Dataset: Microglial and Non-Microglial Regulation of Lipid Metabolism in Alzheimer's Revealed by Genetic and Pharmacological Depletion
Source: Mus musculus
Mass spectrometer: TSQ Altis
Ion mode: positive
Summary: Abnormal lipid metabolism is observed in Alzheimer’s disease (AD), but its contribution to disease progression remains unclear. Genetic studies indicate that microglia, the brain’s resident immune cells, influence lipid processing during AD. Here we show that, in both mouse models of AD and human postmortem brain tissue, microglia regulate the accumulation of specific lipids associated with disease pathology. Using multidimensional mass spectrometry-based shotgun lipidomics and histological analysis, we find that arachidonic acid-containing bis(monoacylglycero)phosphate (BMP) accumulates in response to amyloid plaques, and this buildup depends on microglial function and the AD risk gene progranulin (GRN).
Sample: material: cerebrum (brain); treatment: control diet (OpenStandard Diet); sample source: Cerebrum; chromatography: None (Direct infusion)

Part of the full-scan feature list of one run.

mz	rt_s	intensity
959.7	393	1.9e5
714.1	393	1.8e5
872.6	394	5.5e5
937.1	394	1.8e5
864.3	394	2.8e5
861.2	394	2.7e5
925.1	394	2.4e5
876.0	394	2.2e5
931.7	394	2.1e5
934.0	394	2.0e5
964.6	394	2.0e5
924.1	394	1.8e5
922.2	394	1.8e5
940.8	395	5.2e5
912.8	395	3.2e5
719.0	395	2.8e5
961.5	395	2.5e5
965.6	395	2.2e5
880.6	395	2.1e5
634.5	395	2.1e5
726.9	395	2.0e5
946.3	395	1.9e5
992.7	395	1.8e5
990.9	395	1.8e5
637.4	396	4.5e5
672.9	396	4.1e5
651.3	396	3.4e5
924.6	396	3.1e5
997.9	396	2.6e5
944.7	396	2.4e5
933.4	396	2.2e5
936.4	396	2.1e5
618.2	396	2.0e5
666.4	397	2.5e5
976.8	397	2.4e5
892.9	397	2.2e5
978.1	397	2.1e5
678.8	398	5.1e5
910.1	398	2.4e5
920.3	398	2.2e5
884.5	398	2.1e5
749.5	398	9.6e5
906.6	399	4.2e5
673.8	399	3.3e5
972.3	399	1.9e5
959.4	399	1.9e5
888.6	400	4.4e5
827.4	401	3.0e5
907.2	401	2.9e5
635.2	401	2.3e5
880.5	402	2.2e5
884.7	402	8.1e5
713.7	402	2.8e5
904.0	402	2.2e5
729.8	402	2.2e5
853.0	402	2.1e5
884.0	403	4.3e5
969.5	403	2.3e5
973.3	403	2.1e5
640.5	404	3.8e5
824.9	404	3.1e5
904.5	404	2.0e5
889.3	404	1.8e5
974.6	405	4.2e5
975.3	405	3.0e5
899.0	405	2.8e5
973.8	405	2.3e5
895.1	405	2.3e5
952.6	405	2.2e5
908.7	405	2.1e5
939.2	406	3.2e5
970.2	406	2.5e5
938.3	406	2.4e5
662.2	406	2.0e5
906.0	406	2.0e5
954.2	406	1.9e5
926.4	406	1.8e5
685.2	406	1.8e5
927.5	406	2.6e5
647.1	406	2.1e5
614.5	407	6.5e5
870.8	407	3.3e5
727.9	407	2.3e5
966.9	407	2.1e5
618.5	408	4.2e5
873.3	408	2.6e5
641.5	408	2.4e5
998.2	408	2.1e5
932.1	408	2.0e5
651.9	408	2.0e5
921.3	408	1.9e5
676.5	409	2.5e5
977.0	409	1.9e5
909.5	409	1.9e5
667.1	409	1.9e5
643.9	409	1.9e5
949.1	409	1.8e5
723.3	410	1.7e6
961.7	410	3.9e5
720.8	410	2.7e5
898.0	410	3.6e5
935.8	410	3.0e5
917.2	410	2.2e5
621.1	410	2.0e5
920.2	410	1.9e5
988.8	410	1.9e5
895.6	411	4.2e5
823.4	411	3.0e5
883.3	411	2.9e5
972.8	411	2.3e5
971.2	412	3.4e5
699.7	412	2.5e5
977.4	412	1.8e5
859.5	413	5.3e5
961.4	413	1.8e5
885.7	414	9.0e5
900.1	415	2.6e5
652.2	415	2.1e5
611.2	415	2.0e5
920.7	417	2.2e5
